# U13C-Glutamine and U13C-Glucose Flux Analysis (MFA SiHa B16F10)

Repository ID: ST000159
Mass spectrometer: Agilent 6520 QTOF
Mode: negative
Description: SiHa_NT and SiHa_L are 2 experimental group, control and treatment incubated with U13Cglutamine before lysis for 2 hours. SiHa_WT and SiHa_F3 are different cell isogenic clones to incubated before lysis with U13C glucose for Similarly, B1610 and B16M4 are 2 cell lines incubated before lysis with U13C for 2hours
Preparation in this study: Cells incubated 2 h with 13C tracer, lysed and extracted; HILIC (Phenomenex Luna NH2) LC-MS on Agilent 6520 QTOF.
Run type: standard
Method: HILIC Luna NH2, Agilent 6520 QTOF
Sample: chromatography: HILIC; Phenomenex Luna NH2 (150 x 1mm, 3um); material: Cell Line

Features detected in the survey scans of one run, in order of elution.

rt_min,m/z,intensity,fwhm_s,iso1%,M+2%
19.23,439.879,1.1e3,10,-,-
19.23,463.274,1.0e3,21,-,-
19.23,304.171,8.2e2,17,-,-
19.23,499.844,8.0e2,22,-,-
19.25,517.852,1.5e3,28,-,-
19.25,275.109,1.0e3,11,-,-
19.25,479.884,9.1e2,35,-,-
19.26,157.122,1.2e3,127,-,-
19.26,465.283,9.8e2,19,-,-
19.26,198.953,9.8e2,21,-,-
19.26,434.971,8.3e2,15,-,-
19.26,309.509,7.9e2,7,-,-
19.28,430.839,1.7e3,12,-,-
19.28,208.933,1.2e3,12,-,-
19.28,473.288,1.2e3,122,-,-
19.28,265.147,1.1e3,30,-,-
19.28,233.044,1.1e3,14,-,-
19.28,176.972,1.1e3,11,-,-
19.28,253.020,1.0e3,53,-,-
19.28,399.863,9.5e2,14,-,-
19.28,159.892,9.0e2,57,-,-
19.28,477.839,8.1e2,18,-,-
19.30,192.910,2.0e3,123,-,-
19.30,214.914,1.2e3,16,-,-
19.30,339.896,8.2e2,19,-,-
19.31,535.807,2.0e3,18,-,-
19.31,152.930,1.1e3,101,-,-
19.31,656.793,9.6e2,16,-,-
19.31,318.148,8.9e2,38,-,-
19.31,211.077,8.2e2,31,-,-
19.33,425.062,1.6e3,15,-,-
19.33,579.816,1.3e3,30,59,-
19.33,435.279,1.1e3,111,-,-
19.33,208.070,9.4e2,41,-,-
19.33,354.857,9.0e2,16,-,-
19.33,581.366,8.8e2,57,-,-
19.33,514.941,8.2e2,9,-,-
19.35,229.011,2.0e3,29,-,-
19.35,371.868,1.1e3,30,-,-
19.35,638.782,1.0e3,27,55,-
19.35,309.505,9.4e2,21,-,-
19.35,265.003,9.3e2,15,-,-
19.35,594.776,8.8e2,16,-,-
19.36,264.007,1.6e3,26,-,-
19.36,463.277,9.9e2,14,-,-
19.36,217.100,9.4e2,35,-,-
19.36,270.887,9.2e2,24,-,-
19.36,271.094,9.0e2,15,-,-
19.36,541.016,8.5e2,7,-,-
19.36,559.068,8.0e2,13,-,-
19.38,540.518,1.5e3,25,46,-
19.38,176.978,1.1e3,19,-,-
19.38,458.829,1.0e3,21,-,-
19.38,193.053,9.4e2,23,-,-
19.40,475.303,1.6e3,148,-,-
19.40,428.837,8.5e2,33,-,-
19.40,356.995,7.6e2,28,-,-
19.41,390.252,1.3e3,236,-,-
19.41,494.532,1.3e3,8,-,-
19.41,750.133,1.3e3,21,-,-
19.41,463.524,1.3e3,7,-,-
19.41,362.050,1.2e3,10,-,-
19.41,435.039,1.0e3,12,-,-
19.41,439.879,1.0e3,16,-,-
19.41,416.040,8.6e2,23,-,-
19.41,841.089,7.9e2,5,-,-
19.43,550.508,1.9e3,10,-,-
19.43,492.524,1.6e3,18,-,-
19.43,444.927,1.4e3,11,-,-
19.43,434.291,1.2e3,71,-,-
19.43,419.070,9.4e2,11,-,-
19.45,243.484,8.7e2,7,-,-
19.45,435.549,8.2e2,9,-,-
19.46,542.003,1.5e3,22,-,-
19.46,819.605,1.1e3,21,100,-
19.46,336.528,9.2e2,16,-,-
19.46,285.093,8.7e2,11,-,-
19.46,330.905,8.1e2,12,-,-
19.48,315.020,2.0e3,22,-,-
19.48,435.034,1.3e3,13,-,-
19.48,407.050,1.2e3,16,-,-
19.48,285.044,9.8e2,13,-,-
19.48,361.188,9.8e2,77,-,-
19.50,502.027,1.2e3,19,-,-
19.50,848.077,9.1e2,27,86,-
19.50,265.005,7.7e2,14,-,-
19.51,890.066,1.4e3,24,44,44
19.51,344.036,1.2e3,16,-,-
19.51,930.052,7.9e2,17,-,-
19.53,325.519,2.0e3,22,-,-
19.53,834.067,2.0e3,19,-,-
19.53,819.101,1.7e3,16,-,-
19.53,454.536,1.4e3,14,-,-
19.53,362.935,1.4e3,9,-,-
19.53,422.534,1.1e3,30,-,-
19.53,406.556,1.0e3,12,-,-
19.53,186.973,9.7e2,7,-,-
19.53,542.503,9.3e2,28,-,-
19.53,394.043,8.9e2,9,-,-
19.53,531.516,8.7e2,20,-,-
